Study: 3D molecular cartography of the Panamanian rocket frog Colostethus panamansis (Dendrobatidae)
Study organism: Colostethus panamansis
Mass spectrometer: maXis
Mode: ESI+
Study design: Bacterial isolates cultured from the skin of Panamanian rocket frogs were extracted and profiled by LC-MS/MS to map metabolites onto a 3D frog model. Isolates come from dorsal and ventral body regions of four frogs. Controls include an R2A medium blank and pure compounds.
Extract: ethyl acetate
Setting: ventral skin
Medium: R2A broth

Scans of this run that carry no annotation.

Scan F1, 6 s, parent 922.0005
```
316.8261 = 8
347.0251 = 11
414.7729 = 5
478.9683 = 6
497.9116 = 7
500.9798 = 6
518.9422 = 5
549.9711 = 6
556.5287 = 9
580.9113 = 6
706.9654 = 6
922.0058 = 100
```

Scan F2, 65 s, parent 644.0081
```
145.0540 = 5
202.1105 = 4
375.1129 = 4
457.9955 = 6
482.8424 = 4
524.6647 = 5
528.2141 = 4
534.8864 = 5
537.3999 = 4
539.4657 = 5
551.5509 = 6
561.9279 = 4
578.9231 = 5
602.0306 = 15
605.8006 = 6
618.8682 = 5
644.0106 = 100
```

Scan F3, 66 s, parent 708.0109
```
198.8167 = 7
455.9875 = 5
477.9840 = 9
478.9758 = 4
499.9944 = 5
519.9999 = 7
540.0092 = 16
541.0154 = 5
562.0087 = 6
575.9861 = 4
582.0168 = 37
602.0247 = 100
602.2086 = 3
603.0266 = 13
603.5808 = 3
604.0078 = 3
609.9853 = 5
621.0107 = 3
622.0262 = 12
648.0048 = 3
650.0002 = 4
663.0065 = 5
668.0032 = 4
669.0125 = 3
670.0009 = 12
671.0245 = 4
671.9865 = 3
686.0122 = 7
687.0261 = 3
688.0152 = 18
689.0296 = 7
690.0014 = 54
691.0084 = 14
692.0023 = 8
706.0278 = 6
708.0145 = 68
```

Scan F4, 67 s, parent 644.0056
```
122.9260 = 51
164.9243 = 34
191.0803 = 48
196.8743 = 49
220.9318 = 34
226.9490 = 33
236.9061 = 50
239.0729 = 43
278.8979 = 32
290.9088 = 43
290.9456 = 62
291.0190 = 38
304.8693 = 52
306.9134 = 67
307.1066 = 40
323.0493 = 100
324.0579 = 61
334.9136 = 36
336.8968 = 35
338.0067 = 41
351.0446 = 35
356.9084 = 38
373.0374 = 60
386.9310 = 35
391.0541 = 80
392.0117 = 54
411.9241 = 35
422.9970 = 34
455.0426 = 38
477.0334 = 35
507.2634 = 33
511.9667 = 34
526.9393 = 36
528.9869 = 48
546.9478 = 36
582.0183 = 35
```

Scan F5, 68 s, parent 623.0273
```
122.9234 = 10
191.0783 = 9
204.9777 = 4
207.0509 = 4
223.0282 = 4
236.9058 = 5
237.0723 = 6
245.9378 = 6
269.9392 = 3
287.9481 = 5
288.9250 = 5
289.9400 = 7
290.9275 = 7
309.9556 = 4
311.9441 = 4
331.9546 = 6
333.9406 = 4
351.0487 = 6
351.9636 = 8
352.9373 = 4
373.9634 = 3
393.9721 = 22
395.9680 = 4
413.9736 = 13
415.9754 = 17
455.9856 = 14
457.9804 = 9
475.9991 = 12
477.9906 = 30
478.9868 = 6
494.0019 = 4
540.0052 = 85
541.0077 = 9
558.0142 = 34
559.0280 = 4
623.0300 = 100
```

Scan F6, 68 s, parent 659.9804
```
106.9503 = 10
122.9239 = 100
124.9233 = 12
176.9829 = 9
190.9093 = 33
191.0744 = 21
196.8669 = 9
204.9564 = 18
205.9550 = 12
206.9524 = 11
207.0509 = 28
236.9043 = 48
237.0694 = 18
242.8893 = 10
242.9304 = 19
254.0450 = 11
255.0439 = 17
258.9000 = 15
272.9458 = 24
274.8646 = 11
288.9215 = 11
304.8886 = 39
305.0616 = 18
306.9030 = 13
320.8693 = 19
321.0269 = 26
322.8840 = 17
323.0523 = 31
339.0378 = 10
351.0467 = 9
353.0490 = 11
373.0542 = 10
379.9279 = 10
389.0020 = 13
407.0266 = 21
494.8326 = 9
```

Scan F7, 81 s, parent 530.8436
```
106.9523 = 8
122.9236 = 100
124.9220 = 10
174.9413 = 19
180.8892 = 14
190.9128 = 28
191.0445 = 8
191.0719 = 23
196.8681 = 13
197.1266 = 7
207.0527 = 17
208.9642 = 7
209.0749 = 7
212.8345 = 10
219.0796 = 7
223.0274 = 14
225.0179 = 8
235.0576 = 17
242.9223 = 14
243.9813 = 8
249.0171 = 7
251.0310 = 8
258.8945 = 9
264.0408 = 13
264.8563 = 10
278.0665 = 10
313.0675 = 8
326.0544 = 7
329.0337 = 7
330.0299 = 10
358.0674 = 7
369.1191 = 11
372.0643 = 8
377.2070 = 7
385.1246 = 8
410.8415 = 7
```

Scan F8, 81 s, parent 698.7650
```
122.9235 = 100
124.9218 = 14
135.9759 = 17
151.9520 = 19
165.9850 = 13
180.8887 = 11
190.9121 = 24
206.8851 = 11
207.0510 = 47
212.8452 = 11
223.0246 = 20
238.9966 = 10
242.9231 = 16
250.0194 = 12
258.8977 = 44
260.9048 = 10
261.1651 = 10
271.9520 = 15
274.8698 = 48
276.8735 = 10
280.0105 = 11
291.0077 = 13
292.0872 = 9
310.0220 = 17
313.0709 = 12
329.0238 = 11
332.1170 = 11
344.0669 = 13
356.8996 = 9
358.0732 = 10
370.9862 = 13
394.8748 = 16
429.1160 = 10
430.0828 = 9
586.1751 = 9
622.0355 = 11
```

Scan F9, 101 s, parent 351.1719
```
96.0448 = 4
110.0593 = 10
126.0542 = 5
128.0703 = 34
129.1012 = 7
130.0897 = 6
131.0887 = 4
148.0728 = 6
155.1120 = 4
162.0915 = 6
164.1038 = 4
170.0822 = 5
174.0898 = 4
180.1031 = 6
189.1249 = 6
191.1151 = 7
192.1013 = 4
201.1178 = 3
208.0094 = 3
210.1087 = 5
219.1116 = 5
220.1042 = 5
221.1265 = 9
222.1333 = 4
225.1256 = 17
233.1300 = 6
237.1232 = 7
249.1246 = 4
255.1339 = 5
267.1330 = 100
268.1374 = 20
269.1422 = 4
279.1331 = 9
297.1455 = 13
315.1503 = 8
333.1670 = 9
```

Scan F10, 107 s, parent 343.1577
```
98.0632 = 2
110.0697 = 2
116.0703 = 3
118.0864 = 2
127.0452 = 2
127.0857 = 100
128.0895 = 7
129.1046 = 8
130.0819 = 3
147.1082 = 3
148.0566 = 3
152.0526 = 3
155.0814 = 26
156.0842 = 3
157.0950 = 3
172.0804 = 3
186.0570 = 2
186.1292 = 2
189.0858 = 41
190.0825 = 2
191.1097 = 2
205.0669 = 2
216.0963 = 3
220.1306 = 2
229.0957 = 2
234.1543 = 2
240.1564 = 2
242.0876 = 2
247.1079 = 2
256.1390 = 2
260.1034 = 3
262.1153 = 3
282.1313 = 4
286.1359 = 12
325.1494 = 2
343.1595 = 3
```

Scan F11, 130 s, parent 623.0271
```
125.9908 = 4
269.9349 = 5
287.9492 = 4
289.9430 = 9
290.9262 = 4
291.9363 = 4
311.9475 = 4
329.9561 = 4
331.9527 = 10
333.9478 = 4
351.9599 = 10
352.9433 = 5
353.9561 = 5
373.9655 = 4
393.9718 = 21
395.9651 = 4
413.9778 = 15
415.9730 = 14
455.9858 = 19
457.9849 = 6
475.9939 = 23
477.9883 = 39
478.9896 = 5
540.0057 = 97
541.0089 = 12
558.0164 = 34
559.0170 = 4
623.0312 = 100
```

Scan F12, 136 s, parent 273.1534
```
109.0793 = 10
112.0770 = 8
129.0999 = 17
134.0931 = 8
141.1015 = 100
142.1048 = 15
148.0917 = 17
155.0376 = 12
155.1152 = 10
159.0849 = 9
166.0486 = 9
166.0979 = 11
167.1176 = 56
175.0722 = 18
185.0974 = 15
187.1094 = 9
191.0831 = 8
193.0128 = 10
195.1117 = 34
199.0700 = 15
200.1145 = 8
204.1389 = 10
206.1340 = 10
210.1307 = 10
211.0764 = 10
211.1113 = 18
216.0824 = 13
222.1255 = 8
223.1006 = 8
224.1384 = 15
229.1625 = 11
234.1201 = 17
239.1542 = 16
258.9652 = 10
267.1568 = 8
269.1503 = 11
```

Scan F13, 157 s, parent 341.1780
```
102.0558 = 5
110.0724 = 4
117.0749 = 6
130.0470 = 7
131.0545 = 4
147.0777 = 30
148.0775 = 6
158.0405 = 4
164.1192 = 4
168.1252 = 4
172.1102 = 6
174.0675 = 4
178.0678 = 4
192.1075 = 4
193.1321 = 4
195.0737 = 10
195.1071 = 4
197.1011 = 5
198.0848 = 7
203.0714 = 4
210.0939 = 3
211.0694 = 6
211.1191 = 4
215.1401 = 5
216.0871 = 3
219.0670 = 8
227.1049 = 16
233.1031 = 3
240.1486 = 4
244.1302 = 100
245.1330 = 14
255.1424 = 5
256.9070 = 4
286.0037 = 4
324.1568 = 4
326.1368 = 6
```

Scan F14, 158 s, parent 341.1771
```
98.0592 = 6
112.0809 = 3
126.0571 = 8
129.1036 = 4
130.0497 = 23
141.0639 = 4
146.0662 = 7
147.0750 = 35
152.0521 = 4
153.0683 = 3
157.0617 = 3
158.1091 = 3
169.0719 = 6
169.1436 = 4
171.0741 = 3
175.1220 = 5
177.0693 = 5
178.0956 = 4
180.1132 = 4
187.0477 = 3
195.0759 = 9
205.0613 = 10
213.1243 = 6
215.1150 = 7
227.1036 = 23
228.0897 = 4
230.0192 = 3
241.1121 = 3
244.1271 = 100
245.1314 = 17
246.1302 = 4
250.1871 = 3
275.0015 = 3
284.1189 = 4
310.1162 = 3
313.2009 = 3
```

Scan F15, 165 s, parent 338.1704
```
112.0740 = 8
115.0405 = 8
117.0678 = 13
120.0449 = 8
127.0483 = 9
130.0472 = 7
136.0709 = 8
147.0769 = 24
147.1117 = 12
150.0868 = 13
152.0536 = 12
154.0490 = 8
167.1170 = 8
171.0770 = 17
182.0930 = 7
198.1096 = 17
200.1030 = 10
202.0785 = 11
202.1203 = 16
213.0994 = 12
216.1244 = 24
227.1029 = 9
230.9591 = 8
232.1495 = 8
234.1254 = 9
241.0882 = 8
244.1294 = 100
253.1185 = 90
255.1395 = 12
275.1701 = 16
301.1362 = 50
303.1760 = 15
309.1536 = 8
315.1639 = 10
315.6744 = 9
323.1730 = 9
```

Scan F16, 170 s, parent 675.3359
```
141.0991 = 7
182.0917 = 6
241.0933 = 7
259.1050 = 16
267.1476 = 6
275.1720 = 14
332.1845 = 14
342.1815 = 12
369.1867 = 8
387.1995 = 9
405.2091 = 23
417.2489 = 7
435.1957 = 10
440.2183 = 9
441.1726 = 9
441.2175 = 6
453.2099 = 18
454.2103 = 6
457.2384 = 6
458.2365 = 8
474.2729 = 8
476.2442 = 30
477.2433 = 8
480.2237 = 13
497.2418 = 9
514.2578 = 7
515.2553 = 14
526.2222 = 8
531.2847 = 10
542.2734 = 12
569.2675 = 32
586.2938 = 41
587.2912 = 11
604.3153 = 8
658.3226 = 17
675.3414 = 100
```

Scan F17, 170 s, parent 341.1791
```
99.0522 = 13
112.0767 = 8
117.0676 = 11
126.0561 = 10
128.0506 = 11
130.0500 = 45
139.0480 = 10
141.1014 = 55
142.1073 = 10
145.0614 = 8
146.0678 = 9
147.0746 = 56
153.0583 = 10
154.1019 = 8
156.0800 = 9
171.0728 = 12
195.1125 = 40
196.1178 = 10
201.1225 = 10
204.1010 = 8
211.0887 = 11
218.1500 = 16
226.1219 = 12
227.1052 = 13
242.0939 = 10
244.1284 = 100
245.1284 = 16
247.1103 = 8
252.1397 = 8
269.1666 = 12
275.1671 = 17
284.1552 = 10
316.1506 = 8
324.1630 = 18
325.1871 = 9
341.1811 = 23
```

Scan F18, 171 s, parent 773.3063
```
204.1267 = 3
259.1138 = 5
332.1932 = 3
369.1381 = 2
385.2223 = 3
387.2039 = 4
405.2083 = 3
406.2214 = 3
417.2361 = 3
422.1850 = 3
453.2078 = 3
457.2446 = 4
459.1996 = 3
474.2653 = 4
476.2088 = 3
476.2487 = 6
485.2378 = 4
489.2121 = 2
515.2567 = 4
516.0020 = 3
531.2759 = 5
533.2449 = 3
534.2224 = 4
542.2552 = 5
552.2789 = 3
569.2692 = 13
585.3022 = 3
586.2874 = 16
587.3093 = 5
604.3065 = 2
640.3012 = 4
658.3099 = 13
659.3040 = 3
675.3391 = 100
676.3378 = 30
677.3406 = 8
```

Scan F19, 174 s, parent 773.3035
```
150.0788 = 3
196.0672 = 2
266.1172 = 2
366.1310 = 2
369.1686 = 3
380.1878 = 3
382.1828 = 3
388.1877 = 2
399.2050 = 3
405.2159 = 4
417.2585 = 3
441.1808 = 3
458.2007 = 3
458.2349 = 3
474.2719 = 5
476.2462 = 7
514.2758 = 3
515.2392 = 3
526.2180 = 4
531.2881 = 4
542.2499 = 6
552.2747 = 2
568.3153 = 2
569.2719 = 10
570.2726 = 2
586.2913 = 12
587.2993 = 4
604.3028 = 2
605.3097 = 2
615.2656 = 3
623.2969 = 3
657.3349 = 3
658.3038 = 6
675.3403 = 100
676.3456 = 22
677.3485 = 7
```

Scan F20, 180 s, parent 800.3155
```
182.0632 = 3
240.0905 = 3
247.1348 = 3
306.0553 = 4
350.0027 = 3
357.1859 = 3
371.0588 = 3
379.1546 = 4
417.2421 = 4
420.1068 = 3
432.2239 = 7
433.1852 = 4
462.2107 = 3
476.1481 = 3
482.2268 = 3
485.2094 = 3
501.5781 = 3
503.2653 = 7
569.2615 = 8
571.2996 = 3
572.0934 = 3
578.2515 = 5
588.3120 = 3
596.2724 = 12
613.3034 = 25
614.3073 = 7
615.3074 = 3
667.3279 = 3
668.3022 = 6
675.3416 = 4
684.3587 = 4
685.3153 = 10
686.3204 = 5
702.3538 = 100
703.3546 = 35
704.3611 = 10
```

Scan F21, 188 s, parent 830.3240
```
215.1376 = 16
261.1576 = 4
316.1219 = 4
340.1953 = 3
341.1815 = 3
346.0442 = 3
388.2152 = 2
417.2504 = 4
442.2548 = 2
444.2210 = 2
462.2332 = 5
474.2672 = 5
477.1928 = 2
485.2232 = 2
531.2749 = 6
533.2708 = 3
599.2811 = 3
600.2709 = 3
608.2834 = 2
626.2984 = 8
627.2943 = 3
638.0977 = 2
643.3102 = 13
644.3200 = 4
645.3291 = 3
661.3256 = 3
672.2928 = 2
697.3184 = 2
698.3201 = 2
702.3512 = 3
714.3415 = 3
715.3377 = 8
716.3449 = 3
732.3638 = 100
733.3647 = 29
734.3771 = 8
```

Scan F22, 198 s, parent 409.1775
```
112.0483 = 6
117.0654 = 6
130.1005 = 6
136.0730 = 7
136.1068 = 6
145.0626 = 6
148.0617 = 8
150.0931 = 34
154.0888 = 7
156.1016 = 6
163.0134 = 8
164.1033 = 10
176.0307 = 8
180.0986 = 12
182.1148 = 17
194.0386 = 6
198.1139 = 18
211.9193 = 6
212.1223 = 6
216.0855 = 11
216.1239 = 33
226.0760 = 15
235.1466 = 6
279.1279 = 6
279.1502 = 7
307.1339 = 7
314.6593 = 7
318.6799 = 6
324.1558 = 9
325.1369 = 100
326.1405 = 15
327.1446 = 8
328.1187 = 6
354.1570 = 7
355.1502 = 23
373.1615 = 23
```

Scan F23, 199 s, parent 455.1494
```
112.0505 = 100
113.0518 = 21
147.0729 = 6
152.0556 = 6
159.0728 = 5
169.0631 = 5
181.0727 = 7
186.8747 = 6
197.0560 = 5
205.0862 = 7
207.0997 = 8
209.1290 = 22
210.1296 = 8
218.1319 = 8
226.0849 = 6
226.1593 = 80
227.0584 = 5
227.1499 = 9
236.1174 = 6
243.1054 = 7
248.0575 = 6
251.1137 = 7
268.1216 = 6
269.0225 = 7
275.1744 = 6
279.9332 = 6
299.0917 = 6
311.0902 = 8
324.0524 = 9
332.0922 = 5
336.6835 = 6
358.1519 = 5
367.2140 = 5
379.1251 = 5
414.2489 = 6
419.2216 = 7
```

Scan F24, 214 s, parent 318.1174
```
97.0271 = 2
107.0481 = 3
119.0490 = 7
121.8771 = 2
123.0444 = 11
133.0632 = 2
136.0748 = 31
137.0449 = 100
137.0792 = 3
138.0501 = 10
138.0879 = 2
147.0410 = 7
148.0439 = 3
150.0655 = 2
157.0988 = 1
158.0945 = 3
160.9509 = 1
165.0526 = 33
166.0568 = 5
173.0128 = 2
174.0663 = 2
182.0845 = 8
187.0860 = 2
190.9561 = 3
192.0232 = 2
211.1639 = 2
216.0946 = 2
219.0802 = 2
219.1081 = 2
242.0422 = 2
247.0836 = 2
256.0580 = 2
271.1377 = 2
```

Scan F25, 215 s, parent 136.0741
```
95.0489 = 7
107.0475 = 41
108.0517 = 17
109.0681 = 6
110.0353 = 81
117.0569 = 15
119.0373 = 100
119.0635 = 7
121.0465 = 11
134.0639 = 7
```

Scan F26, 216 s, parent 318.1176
```
100.0806 = 2
119.0499 = 5
119.8928 = 2
121.0649 = 3
123.0464 = 12
130.0498 = 4
135.9876 = 2
136.0508 = 2
136.0760 = 48
136.1201 = 4
137.0446 = 100
137.0829 = 5
138.0504 = 2
143.1165 = 5
147.0427 = 12
165.0565 = 33
166.0544 = 5
166.0872 = 2
167.1167 = 2
169.0593 = 2
171.1245 = 2
172.0641 = 3
176.1003 = 3
182.0801 = 10
183.0907 = 4
190.9589 = 2
195.1528 = 2
197.0994 = 2
203.9104 = 2
205.1080 = 2
210.1030 = 2
212.1272 = 3
219.0892 = 3
258.9545 = 2
272.1217 = 4
299.1058 = 2
```

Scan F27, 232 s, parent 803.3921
```
136.0722 = 3
182.0923 = 2
186.0192 = 1
226.1570 = 2
241.0898 = 2
242.0975 = 1
261.1656 = 4
313.1411 = 1
316.1302 = 3
358.8807 = 2
382.2133 = 2
400.2168 = 2
424.1832 = 2
424.2368 = 2
425.2295 = 2
462.2247 = 3
474.2675 = 2
487.2613 = 2
539.9999 = 3
563.2473 = 1
572.2785 = 3
604.2971 = 3
608.2818 = 2
609.2750 = 1
621.7630 = 2
622.0303 = 100
623.0379 = 17
624.0320 = 3
625.0646 = 2
626.2036 = 2
626.2828 = 5
643.3237 = 6
644.3276 = 3
645.3287 = 2
654.2818 = 2
743.3249 = 2
```

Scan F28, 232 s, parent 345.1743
```
105.9817 = 7
113.0724 = 6
125.0698 = 7
127.0807 = 19
129.0994 = 6
131.0837 = 8
134.0544 = 7
135.0321 = 18
147.0522 = 8
147.1071 = 8
152.0316 = 8
152.0572 = 100
153.0461 = 13
153.0603 = 13
158.0930 = 9
159.0715 = 6
163.0755 = 11
165.0460 = 6
166.0570 = 6
173.1249 = 7
187.1055 = 31
188.1223 = 8
189.0983 = 7
194.1268 = 7
197.0959 = 8
197.1270 = 8
199.0792 = 6
205.0934 = 7
209.1307 = 13
210.0690 = 7
215.1096 = 7
227.1030 = 7
244.1378 = 8
258.1051 = 6
281.1090 = 7
326.1857 = 7
```

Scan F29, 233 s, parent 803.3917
```
117.0647 = 2
182.0859 = 3
184.0579 = 2
204.1378 = 2
252.1364 = 2
316.1219 = 5
321.1524 = 2
328.1489 = 2
346.0554 = 3
355.1880 = 3
412.2188 = 2
424.6884 = 3
462.2333 = 3
477.9896 = 2
487.2316 = 2
540.0042 = 6
545.3057 = 2
546.5430 = 2
602.3148 = 3
604.3409 = 4
622.0320 = 100
623.0267 = 15
624.0434 = 4
626.2921 = 5
627.2892 = 3
643.3085 = 6
644.3140 = 3
670.3246 = 2
689.3534 = 3
697.3466 = 4
714.3569 = 3
743.3185 = 2
757.3521 = 2
769.3777 = 2
786.3829 = 4
803.4029 = 26
```

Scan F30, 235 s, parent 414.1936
```
112.0846 = 7
127.0819 = 18
129.0647 = 8
137.0310 = 9
139.0631 = 7
142.0486 = 12
158.0907 = 8
181.1095 = 8
181.1298 = 8
186.1729 = 8
188.9925 = 7
189.0871 = 100
190.0894 = 22
197.0989 = 9
198.0905 = 7
198.9750 = 9
204.0635 = 9
208.1245 = 9
209.1265 = 100
210.1295 = 9
211.1329 = 10
215.1150 = 7
225.0933 = 7
226.1134 = 17
226.1524 = 63
227.1601 = 11
241.0899 = 7
245.1851 = 7
251.0700 = 8
257.1842 = 7
274.1074 = 7
286.1424 = 83
287.1613 = 11
292.1003 = 8
359.1985 = 7
367.1718 = 9
```

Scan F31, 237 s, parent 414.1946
```
108.0456 = 10
114.0582 = 9
125.0697 = 13
127.0376 = 6
127.0848 = 28
128.0930 = 8
130.0721 = 8
148.9608 = 7
175.0507 = 7
185.0469 = 7
186.0137 = 12
189.0868 = 100
199.1157 = 7
200.0892 = 6
205.0749 = 10
209.0909 = 17
209.1262 = 29
213.0718 = 7
226.1562 = 29
227.1519 = 9
229.1370 = 7
232.9918 = 6
250.9900 = 11
252.0114 = 7
264.0279 = 8
268.1265 = 7
275.0118 = 9
286.1372 = 76
287.1417 = 24
288.1399 = 9
290.0488 = 8
291.1843 = 7
315.1808 = 7
339.1594 = 10
343.1688 = 9
393.0981 = 6
```

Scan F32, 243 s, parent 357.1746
```
120.9974 = 6
127.0865 = 16
127.1304 = 7
129.0011 = 6
129.1005 = 14
132.0765 = 7
136.0842 = 14
138.0523 = 7
140.0690 = 6
142.9304 = 9
143.0825 = 21
144.0876 = 7
155.0788 = 15
170.0805 = 8
171.0832 = 14
171.1161 = 10
179.0601 = 7
183.0740 = 6
187.1066 = 100
195.0730 = 7
195.9332 = 6
201.1269 = 7
203.1002 = 6
205.9474 = 6
226.1519 = 7
229.0947 = 8
230.1098 = 7
244.1287 = 23
256.1239 = 9
259.0300 = 6
280.1018 = 8
286.1426 = 7
292.7983 = 6
304.0451 = 6
339.1725 = 7
357.1750 = 15
```

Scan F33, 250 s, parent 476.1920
```
95.0622 = 6
114.0577 = 6
116.0344 = 5
122.0772 = 6
129.1044 = 6
130.0859 = 6
133.0589 = 23
141.9677 = 5
142.0826 = 20
173.0583 = 8
173.0791 = 6
175.1610 = 6
180.0641 = 5
181.0587 = 6
187.0724 = 8
187.1076 = 100
188.0966 = 5
193.1023 = 8
209.0551 = 12
215.0990 = 18
216.1068 = 6
226.0767 = 8
227.0670 = 52
233.1712 = 6
241.0906 = 8
244.0961 = 22
252.0549 = 6
261.1432 = 11
308.1166 = 7
327.6501 = 7
336.1622 = 9
342.1890 = 6
344.1403 = 10
345.2103 = 6
379.1427 = 8
473.2136 = 17
```

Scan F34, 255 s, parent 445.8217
```
110.0602 = 14
112.0772 = 7
126.0681 = 6
136.0396 = 6
145.0456 = 6
152.0603 = 14
155.0818 = 9
156.0796 = 11
184.0691 = 8
193.0669 = 6
205.0635 = 10
208.9297 = 7
234.0982 = 6
234.9089 = 6
235.0862 = 6
238.1193 = 8
243.0874 = 6
243.1874 = 6
245.1040 = 7
249.1068 = 6
249.8712 = 28
250.8781 = 17
252.9154 = 7
267.8822 = 45
268.8894 = 10
270.9295 = 17
285.8920 = 100
286.8983 = 9
288.9136 = 7
337.1081 = 10
338.1259 = 6
346.0554 = 7
347.8549 = 13
349.1176 = 10
365.8625 = 19
394.1351 = 9
```

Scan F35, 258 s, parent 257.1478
```
100.0770 = 20
107.0644 = 8
128.0708 = 100
128.1123 = 9
129.0700 = 6
149.0720 = 9
150.0746 = 6
153.0633 = 6
158.0851 = 7
158.9531 = 6
167.0865 = 26
174.9891 = 11
176.9308 = 8
176.9591 = 8
184.0898 = 7
195.0790 = 43
196.0793 = 6
211.1428 = 35
213.0864 = 24
215.0993 = 6
236.9483 = 7
238.9306 = 9
240.9211 = 8
257.1509 = 7
```

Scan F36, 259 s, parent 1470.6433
```
187.0721 = 4
189.1321 = 5
196.9613 = 88
196.9986 = 3
198.9649 = 7
213.9950 = 3
261.1474 = 5
294.8094 = 2
294.9383 = 100
296.9330 = 5
298.3682 = 2
348.0674 = 2
388.1682 = 3
392.8670 = 3
392.9149 = 85
394.9181 = 3
402.0873 = 2
403.1963 = 2
490.8907 = 59
491.8919 = 5
492.8974 = 5
588.8654 = 46
590.8817 = 2
680.1578 = 2
686.8380 = 33
686.9418 = 2
688.8486 = 4
784.8139 = 20
830.7571 = 2
882.8003 = 17
891.6087 = 3
980.7912 = 10
1078.7440 = 9
1088.7651 = 3
1176.7316 = 3
1345.7264 = 4
```

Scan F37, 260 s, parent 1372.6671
```
98.9854 = 7
187.0771 = 3
196.9626 = 46
294.9349 = 77
296.1808 = 2
366.0921 = 2
392.8276 = 2
392.9166 = 100
394.9249 = 4
398.1692 = 3
423.0229 = 3
437.3340 = 2
490.8933 = 63
492.8897 = 5
588.8690 = 53
590.8754 = 4
591.1328 = 2
610.8199 = 3
626.8118 = 2
642.7865 = 3
647.1503 = 3
666.9484 = 3
686.8357 = 15
686.8978 = 5
784.8245 = 12
882.8342 = 3
980.7930 = 5
1078.7970 = 3
1274.7327 = 4
```

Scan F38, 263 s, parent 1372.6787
```
98.9821 = 8
189.1184 = 2
196.9602 = 55
198.9745 = 2
213.0990 = 3
237.9948 = 2
261.1399 = 6
291.1247 = 3
294.8711 = 3
294.9370 = 83
296.9397 = 4
348.6667 = 4
392.6608 = 3
392.9144 = 100
394.9211 = 4
485.9289 = 6
490.8900 = 83
492.9007 = 3
504.5443 = 2
536.1328 = 2
580.0966 = 2
588.2560 = 3
588.8074 = 3
588.8713 = 44
589.8553 = 2
590.0910 = 3
595.1777 = 2
686.8443 = 17
686.9247 = 3
784.8339 = 9
786.8151 = 3
882.7907 = 13
980.7731 = 5
1019.9780 = 2
```

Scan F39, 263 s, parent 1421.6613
```
98.9860 = 6
116.9950 = 4
196.9619 = 100
292.1621 = 3
294.9381 = 81
315.0555 = 2
322.1426 = 2
392.9130 = 54
393.0046 = 2
393.9202 = 3
436.8879 = 3
450.1882 = 2
487.2308 = 2
489.3080 = 3
490.8961 = 43
492.8904 = 3
522.0096 = 2
522.4960 = 2
542.0036 = 2
588.8658 = 22
590.8609 = 4
605.8901 = 3
634.7892 = 2
638.2264 = 3
686.8483 = 21
784.8246 = 21
834.5455 = 3
882.7991 = 18
980.7665 = 6
1078.7430 = 6
1078.7732 = 7
1176.7347 = 5
1274.6880 = 4
```

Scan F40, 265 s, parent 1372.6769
```
98.9839 = 4
196.9604 = 68
198.9670 = 2
205.8217 = 2
273.0077 = 2
293.8058 = 2
294.9367 = 76
296.9466 = 3
316.9232 = 2
379.4412 = 2
392.8529 = 2
392.9125 = 100
394.9189 = 5
430.8582 = 2
467.9169 = 2
475.2107 = 2
490.8294 = 3
490.8923 = 74
492.8902 = 4
562.9338 = 2
588.8667 = 44
590.8826 = 3
592.6293 = 3
594.2523 = 2
637.1175 = 2
686.7444 = 2
686.8433 = 26
687.0823 = 2
687.8000 = 2
784.8240 = 13
882.8004 = 6
884.7986 = 2
980.7935 = 3
```
